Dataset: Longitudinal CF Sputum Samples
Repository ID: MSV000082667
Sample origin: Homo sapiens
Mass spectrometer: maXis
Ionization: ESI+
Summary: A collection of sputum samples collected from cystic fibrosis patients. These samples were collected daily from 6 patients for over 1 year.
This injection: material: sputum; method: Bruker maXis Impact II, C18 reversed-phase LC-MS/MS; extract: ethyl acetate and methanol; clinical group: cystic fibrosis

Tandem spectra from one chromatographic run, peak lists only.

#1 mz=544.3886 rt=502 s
Mass | 538.2816 | 537.2758 | 519.2615 | 511.2524 | 502.5010 | 494.2301 | 478.1957 | 460.1837 | 415.2268 | 388.7578 | 388.2454 | 379.2506 | 371.2510 | 314.2758 | 313.2727 | 295.1131 | 256.0113 | 184.0714
int | 0.11 | 0.52 | 0.25 | 0.12 | 0.09 | 0.08 | 0.11 | 0.09 | 0.08 | 0.09 | 0.14 | 0.27 | 0.07 | 0.23 | 1.00 | 0.07 | 0.09 | 0.39

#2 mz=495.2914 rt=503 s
Mass | 435.2754 | 340.3559 | 297.0849 | 250.1467 | 222.9333 | 185.1328 | 185.0814 | 174.1443 | 173.1349 | 171.0746 | 167.0722 | 139.0764 | 137.0562 | 132.0906 | 125.0596 | 124.0206 | 121.0674 | 95.0878
int | 0.85 | 0.34 | 0.43 | 0.36 | 0.33 | 0.46 | 1.00 | 0.46 | 0.61 | 0.41 | 0.63 | 0.76 | 0.36 | 0.37 | 0.34 | 0.38 | 0.36 | 0.34

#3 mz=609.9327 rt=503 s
Mass | 608.3696 | 506.3453 | 505.3505 | 490.3478 | 448.2901 | 447.2981 | 389.2493 | 367.2680 | 331.2048 | 309.1648 | 302.2068 | 233.1733 | 215.1628 | 175.1327 | 157.1197 | 145.0627 | 117.1042 | 115.0763
int | 0.35 | 0.35 | 0.75 | 0.36 | 0.33 | 0.93 | 0.81 | 0.38 | 0.40 | 0.35 | 0.32 | 0.99 | 0.35 | 1.00 | 0.37 | 0.32 | 0.43 | 0.43

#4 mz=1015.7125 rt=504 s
Mass | 777.5682 | 688.4508 | 687.4401 | 686.4352 | 685.4334 | 579.9667 | 466.1936 | 353.9200 | 353.2643
int | 0.02 | 0.02 | 0.17 | 0.46 | 1.00 | 0.02 | 0.02 | 0.02 | 0.03

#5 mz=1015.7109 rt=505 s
Mass | 1012.5474 | 962.2062 | 944.0372 | 910.8951 | 800.0327 | 727.4618 | 687.4340 | 686.4376 | 685.4330 | 589.6913 | 584.1870 | 502.3209 | 477.8032 | 435.2405 | 350.2619 | 291.2314 | 230.1433 | 173.0183
int | 0.08 | 0.11 | 0.09 | 0.08 | 0.08 | 0.09 | 0.14 | 0.56 | 1.00 | 0.12 | 0.08 | 0.08 | 0.09 | 0.08 | 0.08 | 0.08 | 0.09 | 0.09

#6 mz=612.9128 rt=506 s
Mass | 612.9139 | 609.3251 | 572.6765 | 563.3709 | 545.3660 | 516.7331 | 505.3325 | 490.0205 | 448.2930 | 447.3317 | 447.2936 | 389.2450 | 371.2426 | 331.2078 | 233.1767 | 215.1484 | 197.1196 | 117.0927
int | 1.00 | 0.08 | 0.08 | 0.18 | 0.10 | 0.08 | 0.15 | 0.08 | 0.08 | 0.08 | 0.24 | 0.19 | 0.09 | 0.21 | 0.17 | 0.13 | 0.08 | 0.35

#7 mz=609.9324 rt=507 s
Mass | 563.3689 | 505.3307 | 447.3180 | 445.2788 | 425.3070 | 389.2488 | 331.2069 | 313.1961 | 291.2160 | 262.1989 | 234.1836 | 233.1736 | 176.1342 | 175.1335 | 157.1227 | 117.0924 | 115.0743 | 99.0806
int | 0.43 | 0.53 | 0.28 | 0.26 | 0.22 | 0.53 | 0.37 | 0.35 | 0.40 | 0.23 | 0.36 | 0.53 | 0.30 | 1.00 | 0.31 | 0.55 | 0.28 | 0.22

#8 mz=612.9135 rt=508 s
Mass | 612.9116 | 610.3356 | 569.8275 | 564.3798 | 561.3734 | 506.3389 | 505.3366 | 447.2871 | 389.2478 | 359.1648 | 309.2622 | 302.7041 | 283.1414 | 247.1211 | 233.1735 | 186.1198 | 175.1342 | 117.0906
int | 1.00 | 0.12 | 0.10 | 0.12 | 0.12 | 0.11 | 0.14 | 0.24 | 0.24 | 0.11 | 0.12 | 0.12 | 0.11 | 0.10 | 0.30 | 0.11 | 0.18 | 0.21

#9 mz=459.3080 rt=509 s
Mass | 459.3061 | 457.3538 | 375.1631 | 370.7409 | 341.7793 | 326.3617 | 288.8563 | 278.2137 | 268.8885 | 268.1586 | 266.2813 | 247.2393 | 232.9115 | 214.0288 | 200.9628 | 166.9492 | 125.1306 | 109.1034
int | 1.00 | 0.11 | 0.03 | 0.03 | 0.04 | 0.03 | 0.03 | 0.03 | 0.05 | 0.03 | 0.03 | 0.03 | 0.03 | 0.04 | 0.03 | 0.03 | 0.03 | 0.03

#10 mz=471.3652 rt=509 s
Mass | 469.3069 | 421.7122 | 364.8920 | 325.2341 | 269.0061 | 239.1502 | 225.8901 | 217.9882 | 181.1187 | 168.9353 | 167.1038 | 165.0880 | 151.0723 | 147.0430 | 138.0763 | 136.0634 | 122.0509 | 95.1182
int | 0.06 | 0.03 | 0.04 | 0.13 | 0.03 | 0.03 | 0.03 | 0.03 | 0.43 | 0.03 | 0.04 | 1.00 | 0.03 | 0.03 | 0.04 | 0.03 | 0.03 | 0.03

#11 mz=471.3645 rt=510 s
Mass | 469.3104 | 371.2671 | 359.7954 | 326.2350 | 325.2387 | 313.2740 | 253.1804 | 237.9941 | 229.0839 | 196.0113 | 181.1207 | 167.1050 | 166.0870 | 165.0886 | 138.0816 | 128.9581 | 111.0705 | 107.0847
int | 0.09 | 0.02 | 0.02 | 0.03 | 0.18 | 0.02 | 0.05 | 0.02 | 0.02 | 0.02 | 0.30 | 0.04 | 0.11 | 1.00 | 0.04 | 0.02 | 0.02 | 0.03

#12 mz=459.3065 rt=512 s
Mass | 459.3091 | 457.3458 | 428.1900 | 415.7182 | 388.1830 | 360.9184 | 312.0541 | 306.0835 | 244.9855 | 216.1190 | 205.1241 | 202.9650 | 197.9841 | 165.0930 | 147.0061 | 134.9261 | 130.0575 | 97.1105
int | 1.00 | 0.14 | 0.03 | 0.02 | 0.02 | 0.03 | 0.03 | 0.03 | 0.03 | 0.03 | 0.02 | 0.02 | 0.03 | 0.04 | 0.03 | 0.02 | 0.03 | 0.03

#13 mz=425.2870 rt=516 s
Mass | 425.2861 | 364.8041 | 358.1566 | 350.1078 | 313.0356 | 262.2533 | 259.0054 | 256.2644 | 254.0833 | 232.9595 | 214.9405 | 195.9757 | 191.0732 | 184.0765 | 177.0886 | 165.0856 | 148.9814 | 72.9334
int | 1.00 | 0.05 | 0.05 | 0.06 | 0.10 | 0.08 | 0.09 | 0.08 | 0.07 | 0.07 | 0.10 | 0.06 | 0.07 | 0.05 | 0.06 | 0.06 | 0.06 | 0.08

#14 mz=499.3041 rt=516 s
Mass | 499.2992 | 497.2841 | 445.7977 | 419.2543 | 325.2342 | 253.1776 | 239.0597 | 237.1495 | 236.1255 | 217.1199 | 208.1385 | 208.0438 | 184.0773 | 181.1212 | 177.0856 | 177.0571 | 165.0876 | 157.0621
int | 1.00 | 0.03 | 0.03 | 0.04 | 0.11 | 0.09 | 0.03 | 0.03 | 0.05 | 0.03 | 0.05 | 0.03 | 0.06 | 0.23 | 0.03 | 0.03 | 0.30 | 0.03

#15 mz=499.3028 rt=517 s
Mass | 499.3025 | 372.1945 | 348.8308 | 325.2504 | 325.2289 | 319.1132 | 276.8678 | 264.2713 | 238.1365 | 236.1251 | 181.1203 | 179.0341 | 166.0903 | 165.0869 | 163.0110 | 162.9667 | 150.1238 | 95.0870
int | 1.00 | 0.03 | 0.03 | 0.03 | 0.03 | 0.04 | 0.03 | 0.03 | 0.03 | 0.10 | 0.28 | 0.03 | 0.04 | 0.16 | 0.05 | 0.03 | 0.03 | 0.03

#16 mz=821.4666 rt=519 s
Mass | 821.4681 | 819.5065 | 818.5820 | 618.1693 | 542.6998 | 523.4688 | 518.3115 | 503.3594 | 478.8948 | 478.3508 | 465.3235 | 391.2511 | 382.8260 | 308.1802 | 184.1150 | 184.0748 | 157.9860 | 146.9786
int | 1.00 | 0.05 | 0.09 | 0.04 | 0.05 | 0.04 | 0.04 | 0.04 | 0.06 | 0.06 | 0.05 | 0.04 | 0.04 | 0.04 | 0.06 | 0.58 | 0.04 | 0.06

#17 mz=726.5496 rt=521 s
Mass | 686.4328 | 685.4309 | 667.4841 | 666.4846 | 543.4918 | 542.4930 | 364.2556 | 362.2749 | 361.2728 | 337.2695 | 266.2807 | 203.1784 | 186.0788 | 185.0771 | 184.0734 | 146.9816 | 95.0847 | 86.0959
int | 0.17 | 0.33 | 0.15 | 0.56 | 0.25 | 0.75 | 0.13 | 0.13 | 0.30 | 0.10 | 0.10 | 0.09 | 0.08 | 0.13 | 1.00 | 0.33 | 0.08 | 0.08

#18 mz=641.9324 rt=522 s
Mass | 641.9340 | 563.3703 | 528.3455 | 505.3364 | 447.2881 | 429.2753 | 391.2953 | 389.2565 | 371.2322 | 233.1728 | 215.1382 | 175.1340 | 158.1307 | 157.1029 | 118.0948 | 117.0942 | 87.0448 | 81.0672
int | 1.00 | 0.09 | 0.07 | 0.13 | 0.42 | 0.06 | 0.06 | 0.12 | 0.06 | 0.13 | 0.06 | 0.19 | 0.10 | 0.15 | 0.07 | 0.08 | 0.08 | 0.06

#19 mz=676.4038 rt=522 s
Mass | 676.3991 | 664.4523 | 663.4543 | 617.3900 | 616.3867 | 608.3860 | 607.3892 | 552.3281 | 551.3317 | 495.2685 | 371.2121 | 328.1583 | 324.1890 | 311.2651 | 307.1763 | 306.1744 | 280.1554 | 184.0741
int | 1.00 | 0.10 | 0.84 | 0.23 | 0.23 | 0.10 | 0.81 | 0.17 | 0.89 | 0.93 | 0.08 | 0.10 | 0.09 | 0.15 | 0.10 | 0.18 | 0.09 | 0.35

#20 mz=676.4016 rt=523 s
Mass | 676.4014 | 664.4651 | 663.4567 | 641.4642 | 618.3962 | 616.3768 | 607.3854 | 588.7982 | 556.3605 | 552.3271 | 551.3290 | 495.2629 | 439.2010 | 311.2611 | 307.1731 | 249.1054 | 192.1082 | 184.0699
int | 0.61 | 0.07 | 0.44 | 0.07 | 0.07 | 0.20 | 0.60 | 0.07 | 0.09 | 0.09 | 1.00 | 0.68 | 0.16 | 0.08 | 0.10 | 0.07 | 0.08 | 0.17

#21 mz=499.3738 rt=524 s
Mass | 390.1832 | 308.1896 | 255.1391 | 254.1373 | 252.1247 | 236.1259 | 234.1089 | 218.1177 | 216.0995 | 209.1248 | 208.1351 | 190.1230 | 164.1167 | 163.1121 | 162.1232 | 147.1204 | 145.1005 | 121.0651
int | 0.17 | 0.09 | 0.20 | 1.00 | 0.16 | 0.87 | 0.45 | 0.18 | 0.12 | 0.09 | 0.57 | 0.61 | 0.13 | 0.37 | 0.20 | 0.11 | 0.21 | 0.17

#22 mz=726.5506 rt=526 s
Mass | 687.4349 | 686.4327 | 685.4357 | 668.4937 | 667.4856 | 666.4845 | 586.5372 | 585.5205 | 544.5023 | 543.4884 | 542.4891 | 438.2935 | 362.2692 | 361.2762 | 337.2641 | 184.0738 | 146.9812 | 93.0684
int | 0.10 | 0.08 | 0.45 | 0.16 | 0.19 | 0.54 | 0.09 | 0.08 | 0.08 | 0.20 | 0.51 | 0.07 | 0.12 | 0.49 | 0.09 | 1.00 | 0.22 | 0.08

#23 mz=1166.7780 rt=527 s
Mass | 804.9086 | 728.5320 | 556.5297 | 508.3477 | 507.2779 | 506.3415 | 506.2297 | 505.3906 | 505.3307 | 504.4657 | 504.3280 | 503.4033 | 503.3209 | 502.3130 | 499.2964 | 312.2166 | 310.2020 | 184.0717
int | 0.03 | 0.03 | 0.03 | 0.03 | 0.02 | 0.10 | 0.02 | 0.02 | 0.37 | 0.02 | 1.00 | 0.02 | 0.02 | 0.16 | 0.08 | 0.02 | 0.05 | 0.02

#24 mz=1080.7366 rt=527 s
Mass | 1076.6204 | 984.4298 | 780.5353 | 687.4504 | 686.4395 | 685.4328 | 664.4463 | 663.4486 | 603.3835 | 602.3719 | 421.2921 | 420.2904 | 419.3429 | 419.2894 | 418.3582 | 418.2921 | 416.2810 | 151.1104
int | 0.03 | 0.03 | 0.05 | 0.04 | 0.09 | 0.07 | 0.08 | 0.05 | 0.06 | 0.04 | 0.04 | 0.07 | 0.05 | 0.19 | 0.04 | 1.00 | 0.14 | 0.03

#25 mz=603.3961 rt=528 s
Mass | 603.3936 | 601.4575 | 577.4116 | 543.3709 | 541.3143 | 521.4003 | 492.2696 | 491.2690 | 429.2328 | 409.2598 | 389.1967 | 381.2834 | 334.1397 | 325.2100 | 278.9485 | 269.1441 | 179.0660 | 123.0477
int | 1.00 | 0.10 | 0.10 | 0.26 | 0.09 | 0.10 | 0.13 | 0.23 | 0.10 | 0.09 | 0.09 | 0.15 | 0.08 | 0.19 | 0.09 | 0.08 | 0.08 | 0.08

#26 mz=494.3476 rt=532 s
Mass | 454.7301 | 329.2452 | 299.2074 | 265.1770 | 263.1742 | 258.2318 | 257.2266 | 235.1791 | 234.1071 | 225.1278 | 217.1695 | 206.1207 | 187.1487 | 175.1478 | 173.1363 | 135.1165 | 133.1066 | 123.1182
int | 0.10 | 0.16 | 0.13 | 0.13 | 0.16 | 0.12 | 0.54 | 0.12 | 0.10 | 0.30 | 0.11 | 0.09 | 1.00 | 0.79 | 0.18 | 0.10 | 0.18 | 0.09

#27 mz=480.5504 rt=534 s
Mass | 480.5492 | 477.3919 | 421.1778 | 377.1943 | 353.1819 | 340.2920 | 283.1248 | 257.2252 | 256.2967 | 244.9696 | 234.1227 | 185.1028 | 170.9762 | 165.1671 | 161.0782 | 129.0702 | 125.0964 | 107.0868
int | 1.00 | 0.04 | 0.05 | 0.06 | 0.07 | 0.04 | 0.06 | 0.11 | 0.04 | 0.04 | 0.04 | 0.05 | 0.05 | 0.08 | 0.06 | 0.05 | 0.04 | 0.05

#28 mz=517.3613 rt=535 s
Mass | 517.3600 | 426.8219 | 405.2324 | 321.1718 | 307.2017 | 304.1486 | 297.1138 | 287.1728 | 275.1675 | 264.1548 | 237.1076 | 219.1641 | 205.1284 | 193.0895 | 191.1225 | 177.0975 | 121.1056 | 104.1097
int | 1.00 | 0.09 | 0.18 | 0.08 | 0.08 | 0.14 | 0.11 | 0.08 | 0.15 | 0.09 | 0.10 | 0.08 | 0.10 | 0.10 | 0.08 | 0.13 | 0.08 | 0.11

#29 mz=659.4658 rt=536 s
Mass | 657.3757 | 607.3897 | 603.4189 | 563.3655 | 551.3261 | 505.3274 | 495.2585 | 483.3565 | 447.2911 | 387.2378 | 292.2196 | 273.6946 | 264.2755 | 251.1840 | 233.1730 | 175.1317 | 165.1200 | 117.0914
int | 0.15 | 1.00 | 0.06 | 0.09 | 0.53 | 0.21 | 0.24 | 0.07 | 0.14 | 0.06 | 0.10 | 0.08 | 0.10 | 0.11 | 0.15 | 0.12 | 0.09 | 0.14

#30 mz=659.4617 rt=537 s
Mass | 657.3683 | 622.4166 | 621.4190 | 607.3847 | 551.3267 | 505.3409 | 495.2559 | 389.2445 | 331.2226 | 301.2148 | 291.2156 | 233.1763 | 206.1403 | 177.1380 | 175.1325 | 157.1203 | 117.0892 | 99.0809
int | 0.17 | 0.11 | 0.12 | 1.00 | 0.74 | 0.11 | 0.22 | 0.12 | 0.11 | 0.09 | 0.15 | 0.13 | 0.08 | 0.10 | 0.15 | 0.10 | 0.13 | 0.12
